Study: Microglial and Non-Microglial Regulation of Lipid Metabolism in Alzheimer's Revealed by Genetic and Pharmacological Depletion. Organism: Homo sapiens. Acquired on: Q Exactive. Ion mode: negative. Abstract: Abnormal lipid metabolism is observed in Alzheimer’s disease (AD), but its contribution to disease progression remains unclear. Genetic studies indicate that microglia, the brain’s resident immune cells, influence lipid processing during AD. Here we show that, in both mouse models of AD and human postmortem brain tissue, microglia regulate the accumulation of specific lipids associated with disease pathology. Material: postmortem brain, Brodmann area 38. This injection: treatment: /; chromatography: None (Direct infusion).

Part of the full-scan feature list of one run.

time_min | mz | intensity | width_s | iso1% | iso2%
0.37 | 834.781 | 3.6e4 | 4 | - | -
0.37 | 845.559 | 3.1e4 | 3 | - | -
0.37 | 872.530 | 5.7e4 | 14 | - | -
0.37 | 744.947 | 3.5e4 | 4 | - | -
0.40 | 574.952 | 6.3e4 | 9 | - | -
0.40 | 667.938 | 5.3e4 | 6 | - | -
0.40 | 617.867 | 5.0e4 | 12 | - | -
0.40 | 617.941 | 4.5e4 | 5 | - | -
0.40 | 730.496 | 4.5e4 | 6 | - | -
0.43 | 717.934 | 6.0e4 | 3 | - | -
0.43 | 615.253 | 5.7e4 | 4 | - | -
0.43 | 935.660 | 5.0e4 | 8 | - | -
0.43 | 609.353 | 4.7e4 | 4 | - | -
0.43 | 680.569 | 4.7e4 | 5 | - | -
0.43 | 664.342 | 4.5e4 | 15 | - | -
0.44 | 765.520 | 7.6e4 | 17 | - | -
0.44 | 806.564 | 7.5e4 | 20 | - | -
0.44 | 588.502 | 7.5e4 | 10 | - | -
0.44 | 788.575 | 7.3e4 | 7 | - | -
0.44 | 702.509 | 7.1e4 | 2 | - | -
0.44 | 593.125 | 7.0e4 | 15 | - | -
0.44 | 712.434 | 7.0e4 | 5 | - | -
0.44 | 817.529 | 6.9e4 | 10 | - | -
0.44 | 721.515 | 6.9e4 | 4 | - | -
0.44 | 744.511 | 6.8e4 | 32 | - | -
0.44 | 752.507 | 6.5e4 | 5 | - | -
0.44 | 611.498 | 6.3e4 | 8 | - | -
0.44 | 574.190 | 6.3e4 | 23 | - | -
0.44 | 834.781 | 5.3e4 | 4 | - | -
0.44 | 870.550 | 5.2e4 | 3 | - | -
0.44 | 754.532 | 4.9e4 | 14 | - | -
0.44 | 580.860 | 4.8e4 | 9 | - | -
0.44 | 843.531 | 4.8e4 | 5 | - | -
0.44 | 760.540 | 4.0e4 | 3 | - | -
0.44 | 558.278 | 4.6e4 | 2 | - | -
0.46 | 709.937 | 5.9e4 | 14 | - | -
0.46 | 823.560 | 3.4e4 | 4 | - | -
0.48 | 609.483 | 3.4e4 | 4 | - | -
0.50 | 781.510 | 4.1e4 | 3 | - | -
0.50 | 756.511 | 3.5e4 | 3 | - | -
0.51 | 854.489 | 6.2e4 | 5 | - | -
0.51 | 651.401 | 5.8e4 | 10 | - | -
0.51 | 682.440 | 5.4e4 | 17 | - | -
0.51 | 616.358 | 5.4e4 | 4 | - | -
0.51 | 645.383 | 5.2e4 | 3 | - | -
0.51 | 767.513 | 4.9e4 | 4 | - | -
0.51 | 771.529 | 4.7e4 | 16 | - | -
0.51 | 845.558 | 4.1e4 | 4 | - | -
0.51 | 960.926 | 4.1e4 | 4 | - | -
0.52 | 759.494 | 7.5e4 | 5 | - | -
0.52 | 700.478 | 7.3e4 | 5 | - | -
0.52 | 854.574 | 6.9e4 | 9 | - | -
0.52 | 788.574 | 6.5e4 | 4 | - | -
0.52 | 773.486 | 6.0e4 | 4 | - | -
0.52 | 827.556 | 5.6e4 | 17 | - | -
0.52 | 902.490 | 5.1e4 | 6 | - | -
0.52 | 783.494 | 4.4e4 | 4 | - | -
0.52 | 992.915 | 4.2e4 | 4 | - | -
0.52 | 696.600 | 4.1e4 | 6 | - | -
0.52 | 603.317 | 3.8e4 | 6 | - | -
0.53 | 601.357 | 7.2e4 | 18 | - | -
0.53 | 592.943 | 5.4e4 | 4 | - | -
0.53 | 723.490 | 5.1e4 | 7 | - | -
0.53 | 578.296 | 4.1e4 | 5 | - | -
0.54 | 581.868 | 6.1e4 | 15 | - | -
0.54 | 595.489 | 5.9e4 | 4 | - | -
0.54 | 776.517 | 5.6e4 | 5 | - | -
0.54 | 551.185 | 4.3e4 | 8 | - | -
0.54 | 847.637 | 4.1e4 | 9 | - | -
0.55 | 596.466 | 7.3e4 | 2 | - | -
0.55 | 942.918 | 6.4e4 | 7 | - | -
0.55 | 559.199 | 6.1e4 | 23 | - | -
0.55 | 790.496 | 6.0e4 | 5 | - | -
0.55 | 843.510 | 4.9e4 | 8 | - | -
0.55 | 592.962 | 4.1e4 | 4 | - | -
0.56 | 579.273 | 4.1e4 | 15 | - | -
0.56 | 778.534 | 3.5e4 | 7 | - | -
0.58 | 659.941 | 6.1e4 | 10 | - | -
0.58 | 634.331 | 4.2e4 | 7 | - | -
0.58 | 825.926 | 3.6e4 | 4 | - | -
0.58 | 751.521 | 3.4e4 | 5 | - | -
0.59 | 885.496 | 7.1e4 | 7 | - | -
0.59 | 710.945 | 3.8e4 | 3 | - | -
0.60 | 918.659 | 7.5e4 | 6 | 58 | -
0.60 | 678.458 | 7.1e4 | 3 | - | -
0.60 | 894.617 | 6.0e4 | 12 | - | -
0.60 | 665.434 | 4.2e4 | 8 | - | -
0.60 | 580.267 | 4.0e4 | 9 | - | -
0.60 | 876.929 | 3.8e4 | 3 | - | -
0.60 | 585.323 | 3.5e4 | 3 | - | -
0.61 | 863.650 | 4.4e4 | 13 | - | -
0.63 | 870.549 | 5.2e4 | 13 | - | -
0.63 | 936.930 | 4.0e4 | 7 | - | -
0.63 | 682.440 | 4.0e4 | 2 | - | -
0.63 | 717.935 | 3.6e4 | 5 | - | -
0.64 | 658.439 | 6.6e4 | 7 | - | -
0.64 | 788.499 | 6.1e4 | 4 | - | -
0.64 | 645.383 | 4.9e4 | 5 | - | -
0.64 | 724.444 | 4.8e4 | 4 | - | -
0.64 | 584.946 | 4.7e4 | 3 | - | -
0.64 | 942.918 | 4.7e4 | 3 | - | -
0.64 | 879.493 | 4.6e4 | 6 | - | -
0.64 | 759.472 | 4.6e4 | 8 | - | -
0.64 | 960.927 | 4.2e4 | 6 | - | -
0.64 | 834.263 | 4.1e4 | 10 | - | -
0.64 | 970.931 | 3.5e4 | 4 | - | -
0.64 | 862.602 | 3.4e4 | 5 | - | -
0.64 | 616.860 | 3.4e4 | 4 | - | -
0.64 | 838.585 | 7.2e4 | 6 | - | -
0.64 | 823.561 | 5.9e4 | 13 | - | -
0.64 | 834.780 | 4.2e4 | 6 | - | -
0.64 | 601.947 | 3.6e4 | 3 | - | -
0.69 | 609.483 | 7.3e4 | 3 | - | -
0.69 | 788.574 | 6.1e4 | 6 | - | -
0.70 | 631.467 | 7.7e4 | 7 | - | -
0.70 | 879.599 | 7.4e4 | 6 | - | -
0.70 | 556.299 | 6.5e4 | 4 | - | -
0.70 | 745.552 | 6.4e4 | 7 | - | -
0.70 | 812.573 | 6.4e4 | 7 | - | -
0.70 | 655.437 | 6.1e4 | 16 | - | -
0.70 | 702.509 | 6.0e4 | 9 | - | -
0.70 | 741.010 | 5.8e4 | 6 | - | -
0.70 | 623.520 | 5.6e4 | 5 | - | -
0.70 | 908.530 | 5.1e4 | 10 | - | -
0.70 | 643.549 | 5.0e4 | 5 | - | -
0.70 | 792.523 | 4.7e4 | 11 | - | -
0.70 | 756.375 | 4.3e4 | 10 | - | -
0.70 | 567.457 | 4.3e4 | 6 | - | -
0.70 | 580.267 | 4.2e4 | 4 | - | -
0.70 | 974.823 | 4.1e4 | 8 | - | -
0.70 | 651.401 | 3.7e4 | 5 | - | -
0.71 | 790.932 | 4.5e4 | 7 | - | -
0.71 | 754.532 | 6.3e4 | 24 | - | -
0.71 | 906.514 | 5.3e4 | 11 | - | -
0.71 | 766.390 | 2.4e4 | 4 | - | -
0.72 | 592.943 | 7.1e4 | 5 | - | -
0.72 | 752.554 | 6.1e4 | 4 | - | -
0.72 | 741.378 | 5.9e4 | 6 | - | -
0.72 | 583.452 | 5.8e4 | 8 | - | -
0.72 | 701.487 | 5.8e4 | 8 | - | -
0.72 | 771.529 | 5.2e4 | 16 | - | -
0.72 | 742.934 | 5.0e4 | 14 | - | -
0.72 | 691.522 | 4.5e4 | 5 | - | -
0.72 | 680.951 | 4.4e4 | 6 | - | -
0.72 | 660.547 | 4.3e4 | 5 | - | -
0.73 | 710.945 | 6.7e4 | 8 | - | -
0.73 | 744.511 | 5.8e4 | 15 | - | -
0.73 | 551.185 | 5.4e4 | 5 | - | -
0.73 | 824.569 | 5.2e4 | 31 | - | -
0.73 | 778.534 | 5.2e4 | 10 | - | -
0.73 | 743.536 | 5.2e4 | 13 | - | -
0.73 | 790.495 | 5.1e4 | 10 | - | -
0.73 | 559.199 | 3.9e4 | 2 | - | -
0.74 | 889.555 | 7.2e4 | 15 | - | -
0.74 | 992.915 | 6.8e4 | 7 | - | -
0.74 | 842.926 | 6.7e4 | 13 | - | -
0.74 | 854.575 | 6.6e4 | 14 | - | -
0.74 | 566.518 | 6.6e4 | 7 | - | -
0.74 | 870.615 | 6.4e4 | 7 | - | -
0.74 | 821.546 | 5.8e4 | 36 | - | -
0.74 | 608.471 | 5.7e4 | 16 | - | -
0.74 | 828.569 | 5.5e4 | 10 | - | -
0.74 | 626.523 | 5.5e4 | 3 | - | -
0.75 | 803.536 | 7.4e4 | 4 | - | -
0.75 | 591.760 | 7.1e4 | 3 | - | -
0.75 | 604.358 | 7.0e4 | 4 | 69 | -
0.75 | 669.452 | 7.0e4 | 7 | - | -
0.75 | 827.512 | 6.7e4 | 13 | - | -
0.75 | 560.471 | 6.3e4 | 10 | - | -
0.75 | 875.604 | 5.9e4 | 3 | - | -
0.75 | 612.093 | 5.9e4 | 5 | - | -
0.75 | 581.509 | 5.8e4 | 18 | - | -
0.75 | 917.531 | 5.8e4 | 18 | - | -
0.75 | 723.450 | 5.5e4 | 23 | - | -
0.75 | 876.929 | 5.3e4 | 6 | - | -
0.75 | 776.517 | 4.9e4 | 7 | - | -
0.75 | 723.490 | 4.8e4 | 4 | - | -
0.75 | 723.511 | 4.4e4 | 6 | - | -
0.75 | 750.475 | 3.9e4 | 5 | - | -
0.76 | 690.939 | 6.0e4 | 16 | - | -
0.76 | 861.634 | 5.7e4 | 4 | - | -
0.77 | 844.599 | 6.3e4 | 10 | - | -
0.77 | 676.943 | 5.7e4 | 10 | - | -
0.77 | 783.530 | 5.2e4 | 15 | - | -
0.77 | 860.585 | 4.9e4 | 4 | - | -
0.77 | 665.434 | 4.9e4 | 5 | - | -
0.77 | 753.011 | 4.0e4 | 4 | - | -
0.78 | 938.825 | 4.2e4 | 5 | - | -
0.78 | 709.937 | 3.9e4 | 4 | - | -
0.81 | 567.457 | 6.8e4 | 7 | - | -
0.81 | 773.486 | 6.1e4 | 12 | - | -
0.81 | 593.231 | 6.0e4 | 48 | - | -
0.81 | 922.649 | 5.3e4 | 4 | - | -
0.81 | 568.534 | 4.8e4 | 4 | - | -
0.81 | 581.473 | 4.3e4 | 4 | - | -
0.81 | 595.489 | 4.2e4 | 6 | - | -
0.81 | 948.473 | 4.2e4 | 4 | - | -
0.84 | 872.530 | 7.7e4 | 16 | - | -
0.84 | 615.253 | 7.3e4 | 7 | - | -
0.84 | 762.514 | 6.8e4 | 19 | - | -
